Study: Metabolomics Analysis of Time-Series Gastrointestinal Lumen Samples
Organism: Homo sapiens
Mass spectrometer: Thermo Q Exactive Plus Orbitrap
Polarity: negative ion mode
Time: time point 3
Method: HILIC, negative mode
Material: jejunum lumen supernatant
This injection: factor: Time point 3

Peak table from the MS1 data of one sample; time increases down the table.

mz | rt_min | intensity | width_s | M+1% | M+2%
160.9339 | 4.70 | 2.2e5 | 10 | - | -
187.8596 | 4.70 | 7.4e4 | 7 | - | -
61.9868 | 4.71 | 5.7e5 | 9 | - | -
162.8375 | 4.71 | 3.0e5 | 7 | 3 | 28
101.9321 | 4.71 | 1.6e5 | 6 | - | -
187.0405 | 4.71 | 7.9e4 | 7 | - | -
135.0254 | 4.71 | 7.8e4 | 8 | - | -
167.8352 | 4.71 | 3.7e5 | 7 | - | -
238.0763 | 4.71 | 2.9e5 | 3 | 23 | -
257.8181 | 4.71 | 2.2e5 | 8 | - | -
255.8211 | 4.71 | 2.2e5 | 8 | - | -
465.3203 | 4.71 | 1.9e5 | 9 | 25 | -
190.9270 | 4.71 | 1.2e5 | 32 | - | -
538.3192 | 4.71 | 7.9e4 | 2 | 26 | -
229.9512 | 4.71 | 7.9e4 | 7 | - | -
171.9454 | 4.72 | 2.7e5 | 10 | - | -
65.0129 | 4.72 | 2.5e5 | 5 | - | -
171.8300 | 4.72 | 2.2e5 | 6 | - | -
195.8095 | 4.72 | 3.5e5 | 8 | 2 | -
132.8662 | 4.72 | 5.9e5 | 3 | - | -
169.8325 | 4.72 | 4.6e5 | 7 | - | -
146.9370 | 4.72 | 1.2e5 | 24 | - | -
157.0103 | 4.72 | 9.7e4 | 6 | - | -
531.2980 | 4.72 | 8.3e4 | 4 | - | -
133.0297 | 4.72 | 7.8e4 | 8 | - | -
115.0192 | 4.73 | 4.7e5 | 3 | - | -
134.8635 | 4.73 | 4.2e5 | 8 | - | -
114.0228 | 4.73 | 1.2e5 | 9 | - | -
136.8615 | 4.74 | 1.6e5 | 8 | - | -
132.8662 | 4.74 | 5.8e5 | 2 | - | -
115.0192 | 4.74 | 4.8e5 | 2 | - | -
243.9669 | 4.74 | 9.6e4 | 7 | - | -
87.0071 | 4.74 | 8.7e4 | 7 | - | -
197.8066 | 4.74 | 4.4e5 | 7 | - | -
199.8036 | 4.74 | 2.0e5 | 8 | - | -
460.3050 | 4.74 | 1.0e5 | 5 | 29 | -
115.9191 | 4.75 | 6.1e5 | 2 | - | -
235.0712 | 4.75 | 7.6e4 | 4 | 16 | -
377.1339 | 4.75 | 2.8e5 | 3 | 16 | -
140.9844 | 4.75 | 9.6e4 | 2 | - | -
557.3134 | 4.76 | 9.8e4 | 2 | 31 | -
171.0647 | 4.76 | 9.2e4 | 4 | - | -
448.1209 | 4.77 | 1.6e5 | 1 | - | -
448.1428 | 4.78 | 1.1e5 | 1 | - | -
496.2715 | 4.78 | 8.9e4 | 3 | - | -
449.2792 | 4.79 | 1.2e5 | 1 | - | -
528.2317 | 4.79 | 9.7e4 | 3 | - | -
486.2779 | 4.80 | 1.4e5 | 10 | - | -
448.3729 | 4.80 | 1.2e5 | 3 | - | -
85.0027 | 4.80 | 7.8e4 | 3 | - | -
448.3523 | 4.81 | 4.9e5 | 12 | 30 | -
589.2321 | 4.81 | 2.6e5 | 7 | 39 | -
549.2313 | 4.81 | 1.9e5 | 7 | - | -
191.0182 | 4.81 | 1.4e5 | 5 | - | -
485.2850 | 4.81 | 1.3e5 | 8 | - | -
546.2023 | 4.81 | 1.1e5 | 1 | - | -
548.2045 | 4.81 | 7.6e4 | 4 | - | -
450.9290 | 4.82 | 1.0e5 | 1 | - | -
548.2304 | 4.85 | 4.8e5 | 10 | - | -
484.2813 | 4.85 | 3.8e5 | 9 | - | -
452.3169 | 4.85 | 1.4e5 | 5 | - | -
112.3268 | 4.85 | 5.5e5 | 12 | - | -
112.3293 | 4.85 | 2.8e5 | 12 | - | -
99.7361 | 4.85 | 8.5e4 | 3 | - | -
449.1333 | 4.85 | 2.3e5 | 8 | - | -
96.9584 | 4.86 | 9.7e4 | 1 | - | -
65.0129 | 4.87 | 2.6e5 | 10 | - | -
450.9331 | 4.87 | 1.2e5 | 3 | - | -
75.0071 | 4.89 | 9.7e4 | 3 | - | -
557.3126 | 4.89 | 8.0e4 | 2 | - | -
130.0493 | 4.89 | 9.8e4 | 4 | - | -
546.3228 | 4.90 | 7.7e4 | 3 | - | -
538.3196 | 4.90 | 3.4e5 | 3 | 35 | -
449.2607 | 4.90 | 1.1e5 | 1 | - | -
496.2716 | 4.90 | 8.6e4 | 3 | - | -
448.4867 | 4.93 | 5.8e5 | 3 | 29 | -
516.2909 | 4.93 | 1.4e5 | 4 | - | -
450.9333 | 4.93 | 1.6e5 | 2 | - | -
112.5776 | 4.93 | 8.8e4 | 6 | - | -
231.0502 | 4.93 | 8.1e4 | 2 | - | -
531.2974 | 4.95 | 1.0e5 | 3 | - | -
540.3344 | 4.95 | 5.4e5 | 2 | 32 | -
445.6979 | 4.95 | 7.9e4 | 3 | - | -
448.3726 | 4.95 | 1.6e5 | 4 | - | -
362.8743 | 4.96 | 7.8e4 | 5 | - | -
85.0027 | 4.96 | 7.4e4 | 34 | - | -
132.8661 | 4.97 | 4.9e5 | 7 | - | -
543.2267 | 4.98 | 1.3e5 | 5 | - | -
229.9360 | 4.98 | 7.4e4 | 33 | - | -
448.4913 | 4.99 | 1.1e5 | 2 | - | -
141.0904 | 5.00 | 7.9e4 | 3 | - | -
538.3192 | 5.00 | 2.0e5 | 3 | 34 | -
61.9867 | 5.00 | 1.3e5 | 5 | - | -
294.6182 | 5.01 | 4.3e5 | 2 | 31 | -
140.9844 | 5.01 | 7.9e4 | 3 | - | -
590.2445 | 5.01 | 1.0e5 | 2 | 35 | -
87.0071 | 5.01 | 7.6e4 | 4 | - | -
115.0191 | 5.01 | 2.2e5 | 2 | - | -
116.0238 | 5.02 | 1.0e5 | 3 | - | -
112.9839 | 5.02 | 3.2e5 | 4 | - | -
